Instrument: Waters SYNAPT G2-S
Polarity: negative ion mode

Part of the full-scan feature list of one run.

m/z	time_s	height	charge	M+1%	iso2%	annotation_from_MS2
155.108	343	3.4e3	-	-	-
399.164	343	2.1e3	-	-	-
413.164	343	1.8e3	-	-	-
383.170	346	1.7e4	1	22	-
401.144	346	3.4e3	1	17	-
375.165	346	3.2e3	-	-	-
451.158	346	3.0e3	-	-	-
347.170	350	1.7e4	-	-	-
385.185	350	3.0e3	-	-	-
329.196	350	2.5e3	-	-	-
283.118	355	6.3e4	-	-	-
443.173	355	1.7e4	-	-	-
403.159	355	1.4e4	1	21	-
243.123	355	8.9e3	-	-	-
287.149	355	4.6e3	-	-	-
409.148	355	3.9e3	1	26	-
295.155	355	3.1e3	-	-	-
265.105	355	3.0e3	-	-	-
199.134	355	1.9e3	-	-	-
343.175	355	1.9e3	-	-	-
345.155	358	6.1e4	1	17	-
199.097	358	5.8e4	-	-	-
495.222	358	2.2e4	-	-	-
413.142	358	7.0e3	1	19	-
449.201	358	6.9e3	1	25	-
259.154	358	2.9e3	-	-	-
461.202	358	2.9e3	-	-	-
349.150	358	2.7e3	-	-	-
471.183	358	2.0e3	-	-	-
563.245	358	1.9e3	-	-	-
541.263	363	1.9e5	1	24	6
445.206	363	3.7e4	1	21	-
317.123	363	2.2e4	-	-	-
609.250	363	1.5e4	1	29	-
385.110	363	1.1e4	-	-	-
427.159	363	9.2e3	-	-	-
361.149	363	7.7e3	1	22	-
183.103	363	6.7e3	-	-	-
281.102	363	4.8e3	-	-	-
513.195	363	4.0e3	-	-	-
357.191	363	3.1e3	-	-	-
677.237	363	2.9e3	-	-	-
439.160	367	7.0e4	1	20	-
503.191	367	5.7e4	-	-	-
411.201	367	4.9e4	1	20	-
453.176	367	4.1e4	1	22	-
201.113	367	2.3e4	-	-	-
507.146	367	7.6e3	-	-	-
479.189	367	5.1e3	1	28	-
475.217	367	4.7e3	1	30	-
461.142	367	4.6e3	-	-	-
448.160	367	4.2e3	-	-	-
425.143	367	3.9e3	-	-	-
455.153	367	3.6e3	1	36	-
407.191	367	3.0e3	-	-	-
139.113	367	2.2e3	-	-	-
383.152	371	6.6e4	-	-	-
431.191	371	3.7e4	1	21	-
167.108	371	3.3e4	-	-	-
537.232	371	8.2e3	1	33	-
223.096	371	6.8e3	-	-	-
246.074	371	6.6e3	2	24	-
385.149	371	6.0e3	-	-	-
387.201	371	5.7e3	-	-	-
377.181	371	5.7e3	-	-	-
363.165	371	4.9e3	-	-	-
185.118	371	3.0e3	-	-	-
389.217	371	2.8e3	-	-	-
489.195	371	2.5e3	-	-	-
179.108	371	2.5e3	-	-	-
255.160	371	1.9e3	-	-	-
462.176	375	3.6e4	1	25	-
165.979	375	3.5e4	-	-	-
231.033	375	7.5e3	-	-	-
505.263	375	6.0e3	-	-	-
477.232	375	5.9e3	1	26	-
548.306	375	4.1e3	1	22	-
357.154	375	2.9e3	-	-	-
273.170	375	2.7e3	-	-	-
267.123	375	2.7e3	-	-	-
293.149	375	2.7e3	-	-	-
211.097	375	2.4e3	-	-	-
359.133	375	2.1e3	-	-	-
355.175	375	2.1e3	-	-	-
433.206	379	3.5e5	1	18	-	C20H33O10-
525.269	379	1.2e5	1	25	-
213.113	379	6.4e4	-	-	-
455.188	379	4.5e4	1	20	-
431.227	379	2.0e4	1	26	-
235.095	379	1.4e4	-	-	-
583.310	379	1.2e4	-	-	-
483.258	379	7.9e3	-	-	-
425.180	379	6.6e3	1	22	-
287.149	379	3.2e3	-	-	-
499.215	379	3.0e3	1	35	-
487.216	379	3.0e3	-	-	-
539.247	383	4.1e5	1	25	-
272.128	383	3.5e4	1	16	-
387.165	383	3.1e4	1	19	-
353.088	383	2.7e4	-	-	-
